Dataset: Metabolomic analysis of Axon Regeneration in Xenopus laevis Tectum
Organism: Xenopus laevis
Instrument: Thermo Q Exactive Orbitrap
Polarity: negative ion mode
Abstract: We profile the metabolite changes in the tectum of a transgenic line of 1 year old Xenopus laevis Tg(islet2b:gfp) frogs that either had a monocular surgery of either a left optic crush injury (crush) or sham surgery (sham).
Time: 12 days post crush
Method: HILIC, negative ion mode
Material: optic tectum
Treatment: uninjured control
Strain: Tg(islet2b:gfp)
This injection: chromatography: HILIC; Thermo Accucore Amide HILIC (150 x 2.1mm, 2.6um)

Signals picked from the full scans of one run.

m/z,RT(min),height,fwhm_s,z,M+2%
249.942,5.19,1.3e5,6,-,-
127.896,5.19,1.3e5,6,-,-
194.915,5.19,1.2e5,8,-,-
138.019,5.19,1.1e5,6,-,-
107.993,5.19,1.1e5,9,-,-
328.129,5.19,1.1e5,6,-,-
134.046,5.19,1.1e5,9,-,-
421.227,5.19,1.1e5,6,-,-
80.973,5.19,1.0e5,7,-,-
157.871,5.19,1.0e5,5,-,-
181.899,5.19,1.0e5,8,-,-
297.959,5.19,9.8e4,6,-,-
231.932,5.19,9.6e4,6,-,-
142.981,5.19,9.3e4,5,-,-
209.062,5.19,9.2e4,7,-,-
138.906,5.19,9.1e4,6,-,-
162.902,5.19,9.0e4,6,-,-
383.158,5.19,9.0e4,6,-,-
178.904,5.19,8.8e4,8,-,-
248.887,5.19,8.7e4,5,-,-
225.796,5.19,8.3e4,6,-,-
221.801,5.19,8.2e4,6,-,-
228.994,5.19,7.8e4,9,-,-
219.090,5.19,7.8e4,8,-,-
252.109,5.19,7.7e4,8,-,-
87.722,5.19,7.1e4,7,-,-
258.916,5.19,7.0e4,4,-,-
71.013,5.19,6.9e4,7,-,-
105.959,5.19,6.7e4,4,-,-
252.099,5.19,6.6e4,7,-,-
159.869,5.19,6.5e4,8,-,-
119.993,5.19,6.5e4,7,-,-
144.977,5.19,6.3e4,7,-,-
130.014,5.19,6.2e4,4,-,-
245.948,5.19,6.1e4,5,-,-
203.947,5.19,5.9e4,6,-,-
194.988,5.19,5.7e4,9,-,-
118.004,5.19,5.6e4,6,-,-
293.090,5.19,5.3e4,4,-,-
287.152,5.19,5.2e4,3,-,-
314.113,5.19,5.1e4,3,-,-
87.718,5.19,5.0e4,12,-,-
139.001,5.19,4.9e4,9,-,-
293.177,5.19,4.9e4,6,-,-
261.981,5.19,4.6e4,5,-,-
146.045,5.19,4.3e4,6,-,-
111.019,5.19,4.3e4,7,-,-
151.025,5.19,4.3e4,7,-,-
423.208,5.19,4.1e4,3,-,-
178.977,5.19,3.9e4,9,-,-
137.091,5.19,3.7e4,3,-,-
115.003,5.19,3.4e4,3,-,-
129.975,5.19,3.4e4,8,-,-
386.075,5.19,3.3e4,7,-,-
273.893,5.19,3.3e4,9,-,-
225.897,5.19,3.3e4,4,-,-
294.983,5.19,3.1e4,4,-,-
217.866,5.19,3.0e4,4,-,-
344.980,5.19,2.9e4,4,-,-
128.017,5.19,2.9e4,4,-,-
156.056,5.23,2.1e5,3,1,-
194.103,5.23,1.9e5,5,-,-
282.038,5.23,1.9e5,6,-,-
246.125,5.23,1.8e5,7,-,-
254.125,5.23,1.5e5,4,-,-
102.956,5.23,1.5e5,9,-,-
192.051,5.23,1.5e5,5,-,-
215.033,5.23,1.2e5,5,-,-
789.504,5.23,9.3e4,5,-,-
140.985,5.23,7.5e4,3,-,-
172.082,5.23,7.1e4,9,-,-
256.060,5.23,6.9e4,4,-,-
276.018,5.23,6.8e4,6,-,-
196.912,5.23,6.7e4,4,-,-
145.941,5.23,6.7e4,9,-,-
265.989,5.23,6.0e4,8,-,-
87.724,5.23,5.8e4,4,-,-
135.029,5.23,5.3e4,7,-,-
293.049,5.23,4.6e4,6,-,-
299.974,5.23,4.4e4,7,-,-
280.909,5.23,4.1e4,8,-,-
91.011,5.25,2.1e5,4,-,-
90.994,5.25,1.8e5,10,-,-
212.979,5.25,1.7e5,8,-,-
91.005,5.25,1.6e5,8,-,-
88.003,5.25,1.4e5,9,-,-
202.892,5.25,1.4e5,7,-,-
225.061,5.25,1.3e5,5,-,-
274.890,5.25,1.1e5,8,-,-
789.481,5.25,9.9e4,7,-,-
103.014,5.25,9.3e4,10,-,-
192.929,5.25,9.2e4,9,-,-
144.991,5.25,8.5e4,9,-,-
264.136,5.25,8.5e4,7,-,-
135.030,5.25,8.2e4,7,-,-
266.088,5.25,8.1e4,4,-,-
179.055,5.25,8.0e4,4,-,-
264.861,5.25,7.8e4,8,-,-
87.723,5.25,7.2e4,5,-,-
120.928,5.25,7.0e4,8,-,-
224.077,5.25,6.5e4,10,-,-
192.863,5.25,5.6e4,8,-,-
186.918,5.25,5.2e4,8,-,-
94.989,5.25,4.6e4,8,-,-
286.854,5.25,4.5e4,8,-,-
87.721,5.25,4.4e4,8,-,-
87.725,5.25,4.3e4,4,-,-
214.919,5.25,3.9e4,7,-,-
270.880,5.25,3.3e4,5,-,-
194.860,5.25,3.2e4,8,-,-
263.865,5.25,2.1e4,10,-,-
87.720,5.26,3.9e4,9,-,-
87.719,5.26,3.6e4,7,-,-
183.897,5.26,1.7e4,7,-,-
418.081,5.33,8.6e3,4,-,-
285.909,5.33,7.7e3,7,-,-
327.036,5.33,7.7e3,6,-,-
180.899,5.37,9.8e4,8,-,-
186.103,5.39,1.5e5,3,-,-
173.084,5.39,6.9e4,4,-,-
172.083,5.39,6.4e4,10,-,-
174.094,5.39,3.7e4,4,-,-
135.970,5.39,3.3e4,4,-,-
157.872,5.39,3.3e4,4,-,-
156.056,5.39,3.2e4,3,-,-
102.956,5.39,2.6e4,7,-,-
182.022,5.39,2.3e4,4,-,-
134.046,5.39,2.1e4,4,-,-
128.932,5.39,1.7e4,4,-,-
157.870,5.39,1.5e4,4,-,-
168.989,5.39,1.4e4,13,-,-
138.019,5.39,1.3e4,5,-,-
119.034,5.39,1.0e4,3,-,-
173.094,5.39,8.9e3,5,-,-
207.918,5.39,8.8e3,6,-,-
197.889,5.39,7.9e3,9,-,-
135.920,5.39,6.4e3,7,-,-
90.997,5.40,1.2e4,4,-,-
173.085,5.46,1.6e5,6,1,-
182.896,5.46,1.4e5,6,-,-
148.007,5.46,1.4e5,7,-,-
120.927,5.46,1.3e5,4,-,-
179.056,5.46,1.3e5,4,-,-
108.901,5.46,1.2e5,4,-,-
84.950,5.46,1.1e5,7,-,-
272.009,5.46,8.9e4,7,-,-
212.921,5.46,8.6e4,4,-,-
110.898,5.46,8.6e4,4,-,-
196.947,5.46,8.2e4,7,-,-
189.931,5.46,8.1e4,4,-,-
293.049,5.46,8.0e4,4,1,-
250.112,5.46,8.0e4,12,1,-
211.065,5.46,8.0e4,4,-,-
244.096,5.46,7.8e4,7,-,-
157.872,5.46,7.8e4,4,-,-
269.088,5.46,7.7e4,4,-,-
126.880,5.46,7.6e4,7,-,-
135.075,5.46,6.2e4,4,-,-
194.915,5.46,6.1e4,7,-,-
204.944,5.46,5.9e4,16,-,-
179.902,5.46,5.8e4,8,-,-
146.938,5.46,5.8e4,13,-,-
254.125,5.46,5.6e4,4,-,-
182.022,5.46,5.5e4,7,-,-
246.125,5.46,5.4e4,3,-,-
202.892,5.46,5.4e4,4,-,-
158.846,5.46,5.2e4,4,-,-
127.896,5.46,5.1e4,6,-,-
260.141,5.46,5.1e4,4,-,-
130.050,5.46,5.0e4,4,-,-
262.120,5.46,5.0e4,4,-,-
192.051,5.46,5.0e4,4,-,-
68.994,5.46,4.7e4,13,-,-
156.056,5.46,4.7e4,3,-,-
391.190,5.46,4.6e4,4,-,-
169.873,5.46,4.5e4,13,-,-
171.870,5.46,4.4e4,7,-,-
174.864,5.46,4.3e4,7,-,-
383.158,5.46,3.9e4,4,-,-
174.955,5.46,3.9e4,12,-,-
165.001,5.46,3.7e4,7,-,-
100.003,5.46,3.6e4,5,-,-
264.136,5.46,3.4e4,4,-,-
92.927,5.46,3.3e4,4,-,-
264.861,5.46,3.2e4,4,-,-
116.927,5.46,3.2e4,4,-,-
228.994,5.46,3.1e4,7,-,-
140.985,5.46,3.1e4,4,-,-
126.935,5.46,3.0e4,7,-,-
103.014,5.46,3.0e4,7,-,-
178.904,5.46,2.8e4,4,-,-
274.890,5.46,2.8e4,7,-,-
132.869,5.46,2.8e4,9,-,-
297.959,5.46,2.8e4,4,-,-
161.842,5.46,2.7e4,7,-,-
138.906,5.46,2.7e4,4,-,-
184.019,5.46,2.7e4,4,-,-
134.046,5.46,2.7e4,4,-,-
138.019,5.46,2.7e4,4,-,-
231.932,5.46,2.7e4,4,-,-
